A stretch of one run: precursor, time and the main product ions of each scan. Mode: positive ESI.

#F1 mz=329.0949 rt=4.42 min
97.098:6 98.972:8 149.057:9 184.089:4 197.058:6 224.044:9 240.092:4 268.072:37 268.910:4 269.730:6 296.061:39 297.063:7 313.071:4 314.079:40 315.069:5 317.046:7 329.094:100

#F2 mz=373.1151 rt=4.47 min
125.018:2 153.013:5 163.055:2 163.071:2 165.049:2 181.011:5 192.987:1 220.089:2 257.046:2 258.034:2 287.084:2 299.049:2 314.071:3 315.042:2 315.082:9 316.082:3 327.044:3 328.056:2 329.093:1 341.150:2 343.074:63 344.075:9 348.693:1 349.653:4 357.091:10 358.098:9 360.083:2 373.120:100

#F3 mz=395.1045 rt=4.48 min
81.026:6 114.099:10 127.034:28 149.007:12 149.035:13 175.133:11 201.030:12 252.924:10 264.137:9 268.013:7 303.205:7 306.924:9 319.208:11 356.392:13 365.051:17 365.088:10 365.741:5 388.700:16 393.200:20 395.099:100

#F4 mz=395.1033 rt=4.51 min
85.025:4 118.922:5 139.898:5 163.059:7 175.024:5 177.049:5 200.999:10 241.059:6 249.100:5 251.030:3 273.137:7 275.902:7 290.845:4 292.067:5 338.886:6 356.031:4 365.059:10 366.064:5 372.126:8 375.068:7 380.088:5 381.286:5 395.107:100

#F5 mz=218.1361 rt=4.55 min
85.067:8 141.089:34 142.094:7 156.081:11 156.889:12 166.133:7 169.083:100 170.086:32 186.104:6 187.095:55 187.241:5 197.134:10 200.138:8 201.111:60

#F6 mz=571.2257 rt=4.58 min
81.032:1 85.028:1 97.027:1 105.069:1 109.029:1 115.046:1 117.068:7 118.069:2 127.038:3 128.064:1 131.084:2 147.056:3 148.058:1 159.023:1 159.115:21 160.121:3 177.125:6 201.127:1 202.129:2 305.159:2 306.179:1 323.173:23 324.172:3 371.135:1 389.163:1 527.229:1 569.295:1 571.225:100

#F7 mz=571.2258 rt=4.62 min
91.039:10 105.014:12 117.068:17 122.108:7 127.036:7 147.050:9 159.122:20 177.101:8 196.014:8 267.135:7 315.051:10 316.917:7 321.169:8 323.174:32 324.185:9 330.898:11 340.924:8 367.131:8 425.251:7 433.329:9 455.171:9 496.454:7 503.073:7 554.664:10 568.286:7 568.327:7 569.293:74 571.228:100

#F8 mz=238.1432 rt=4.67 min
110.113:7 119.092:6 124.051:7 127.056:11 132.004:6 148.074:7 162.108:8 164.100:10 167.022:7 178.122:72 180.131:7 182.056:7 184.055:6 197.031:7 199.066:7 203.181:6 209.180:9 212.947:7 213.021:7 215.009:8 218.950:6 219.115:6 220.103:7 223.963:7 229.110:7 230.954:9 233.812:7 238.146:100

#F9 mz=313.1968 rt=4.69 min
109.020:5 113.097:4 114.135:5 115.026:5 131.004:3 131.943:4 149.053:3 155.055:4 171.020:4 195.024:6 195.120:5 203.144:4 209.069:7 219.137:4 222.171:4 236.049:4 238.021:4 252.857:7 265.979:3 272.068:4 277.218:5 290.988:6 293.082:4 294.238:3 295.007:2 303.157:4 311.183:4 313.198:100

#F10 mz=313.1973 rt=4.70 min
111.074:3 128.068:4 160.061:3 166.088:2 183.106:5 207.123:3 215.137:2 223.093:2 231.169:2 236.165:2 256.082:2 257.019:3 269.036:2 270.137:2 276.051:2 276.140:2 277.025:3 286.083:2 293.004:2 293.141:3 294.072:2 296.067:2 296.090:2 298.338:3 302.167:2 311.182:5 311.251:2 313.197:100

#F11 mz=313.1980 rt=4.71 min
109.028:3 127.886:2 133.089:4 142.071:3 180.085:2 182.071:4 183.104:4 196.082:4 201.018:2 226.956:2 238.118:3 249.188:2 257.018:2 261.109:2 275.158:3 275.183:3 275.980:4 280.877:4 281.917:4 282.122:2 285.057:3 296.057:3 296.914:2 303.133:2 307.114:2 308.093:2 313.197:100

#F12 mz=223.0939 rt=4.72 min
116.981:5 122.104:4 124.079:5 125.962:4 127.107:4 130.996:4 136.952:5 145.048:6 163.072:5 168.101:4 172.025:7 173.003:7 177.954:3 190.038:4 191.030:6 191.087:7 196.020:11 197.033:7 199.972:5 199.996:4 205.036:6 210.262:7 212.094:6 214.227:4 219.032:6 223.093:100

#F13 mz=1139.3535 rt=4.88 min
365.060:7 366.071:2 380.087:2 381.087:1 395.109:100 396.111:17 397.119:3 767.229:21 768.233:9 769.232:3

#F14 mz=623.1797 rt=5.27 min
183.058:5 247.876:4 251.082:4 277.016:4 277.236:7 278.008:6 296.066:5 312.065:4 316.066:5 367.028:5 372.054:5 372.248:4 373.094:4 390.054:5 390.390:9 392.113:6 401.071:46 408.287:5 409.081:10 415.087:5 416.098:16 416.508:5 425.102:6 435.104:6 578.298:5 593.148:10 620.432:5 623.179:100

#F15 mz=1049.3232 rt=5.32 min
91.051:1 139.086:1 285.181:3 334.702:2 335.054:8 349.092:2 350.068:3 365.099:100 365.718:2 366.101:21 367.100:2 375.181:2 383.108:3 406.122:2 410.105:2 462.467:2 526.277:1 529.307:3 553.161:2 572.989:1 604.305:2 697.245:2 707.215:22 708.226:2 727.256:2 866.141:2 1018.553:2 1042.721:2

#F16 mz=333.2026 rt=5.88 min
94.073:5 214.148:3 217.121:3 231.056:3 235.113:4 241.144:4 255.093:3 266.195:2 271.087:2 271.329:2 281.039:4 287.204:2 288.067:3 299.185:3 302.265:2 311.990:3 313.239:4 319.275:4 331.207:3 333.201:100

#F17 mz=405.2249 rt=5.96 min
117.028:2 173.052:2 178.002:1 233.180:1 247.060:2 273.023:1 308.054:2 321.245:2 329.068:2 332.059:5 347.078:2 354.096:2 357.058:4 360.044:2 365.263:2 375.067:7 375.111:2 376.068:3 386.142:1 387.070:2 389.203:2 390.094:4 394.320:2 396.084:3 397.182:3 398.170:2 398.778:2 405.222:100

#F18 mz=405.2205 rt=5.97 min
144.058:4 171.004:3 244.041:6 258.051:4 267.995:5 273.085:4 301.071:7 302.917:3 307.150:3 314.041:3 317.026:3 329.074:3 332.049:14 343.884:3 347.081:19 354.070:3 357.056:8 359.973:4 360.896:3 367.168:3 375.066:11 375.098:5 376.086:4 389.077:3 390.108:3 392.977:3 395.225:3 405.221:100

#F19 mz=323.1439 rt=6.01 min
209.250:8 302.976:11 323.143:100

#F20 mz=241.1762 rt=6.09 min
81.030:100 84.078:7 97.099:9 99.029:7 99.043:10 99.982:6 107.088:11 110.067:12 135.042:7 139.072:46 140.072:11 142.060:13 153.088:17 160.071:7 168.027:6 183.138:20 191.097:9 208.119:6 212.095:12 215.037:7 217.023:8 221.034:8 223.114:8 224.075:10 225.028:6 226.053:8 231.049:9 241.175:26

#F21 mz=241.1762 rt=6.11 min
81.030:100 82.035:6 85.102:7 87.046:5 99.040:8 110.071:4 122.055:5 139.072:55 142.060:23 153.089:19 169.068:7 176.968:6 181.115:6 183.135:43 184.136:6 189.126:6 191.142:4 195.013:4 201.075:7 204.023:4 211.043:16 211.125:6 214.085:8 218.095:6 220.084:7 222.033:5 236.035:5 241.177:45

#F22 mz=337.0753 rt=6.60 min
172.094:7 221.095:8 225.038:10 228.050:5 291.080:5 298.098:7 300.088:6 301.078:6 305.124:9 335.175:8 337.073:100

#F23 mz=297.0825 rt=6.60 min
189.003:11 193.980:11 205.992:13 223.032:13 223.138:20 225.045:37 226.029:11 247.012:29 248.981:13 251.021:14 265.019:26 267.000:27 267.997:20 269.001:19 281.051:59 282.047:15 283.029:100 284.039:26 285.019:25

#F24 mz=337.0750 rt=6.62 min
130.042:8 210.896:7 213.014:5 275.073:5 288.019:5 299.071:7 335.262:4 337.076:100

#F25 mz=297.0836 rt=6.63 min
81.075:65 129.013:58 157.007:58 194.997:62 195.173:48 195.855:38 196.210:38 202.105:54 203.107:63 209.133:50 225.031:50 228.984:50 229.079:40 235.065:40 246.993:63 248.982:38 261.982:46 264.101:67 266.995:87 268.951:40 270.890:50 271.179:62 275.067:73 281.049:100 282.048:62 283.031:77 284.032:71 297.087:79

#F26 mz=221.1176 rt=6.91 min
129.073:8 132.094:9 165.055:17 165.114:9 168.098:12 181.083:9 191.071:13 193.098:10 199.105:14 199.983:9 207.041:7 209.033:8 213.117:8 214.060:11 221.120:100

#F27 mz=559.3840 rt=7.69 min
89.060:30 121.062:26 134.087:13 165.087:13 175.106:11 177.111:27 183.114:8 189.100:11 218.917:9 233.189:33 234.189:8 266.171:10 277.218:20 278.226:11 316.904:9 366.901:11 371.232:8 403.223:14 427.300:8 446.141:8 453.313:17 456.334:10 487.870:13 499.137:10 506.112:8 544.929:11 550.851:9 559.389:100

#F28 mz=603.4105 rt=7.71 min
89.058:9 121.064:8 131.071:4 133.051:5 133.085:36 149.092:4 157.078:5 165.092:4 175.102:8 177.111:12 191.106:4 221.136:8 233.193:15 237.142:6 277.219:11 278.225:8 279.140:5 297.178:5 303.227:8 321.246:9 323.749:5 491.289:15 492.289:7 515.368:5 559.383:9 562.388:7 601.490:5 603.418:100

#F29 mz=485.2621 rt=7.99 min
89.058:10 121.065:14 122.069:9 125.094:11 133.084:14 147.083:9 148.996:59 165.090:9 165.112:11 168.010:11 177.110:7 225.158:7 233.189:17 277.216:32 288.936:8 297.927:6 337.279:32 338.275:9 349.171:9 359.202:20 359.257:7 367.800:9 397.028:7 441.000:8 471.334:50 472.325:11 483.344:8 485.269:100

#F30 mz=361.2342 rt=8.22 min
217.104:82 219.051:64 224.918:54 233.199:86 238.173:68 259.862:100 319.097:79 335.151:43 359.214:86

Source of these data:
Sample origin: Citrus sinensis
Instrument: maXis 4G
Study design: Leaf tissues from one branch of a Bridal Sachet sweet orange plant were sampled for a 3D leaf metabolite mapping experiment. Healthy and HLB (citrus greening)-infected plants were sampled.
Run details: material: leaf; extract: ethanol (100%)
Data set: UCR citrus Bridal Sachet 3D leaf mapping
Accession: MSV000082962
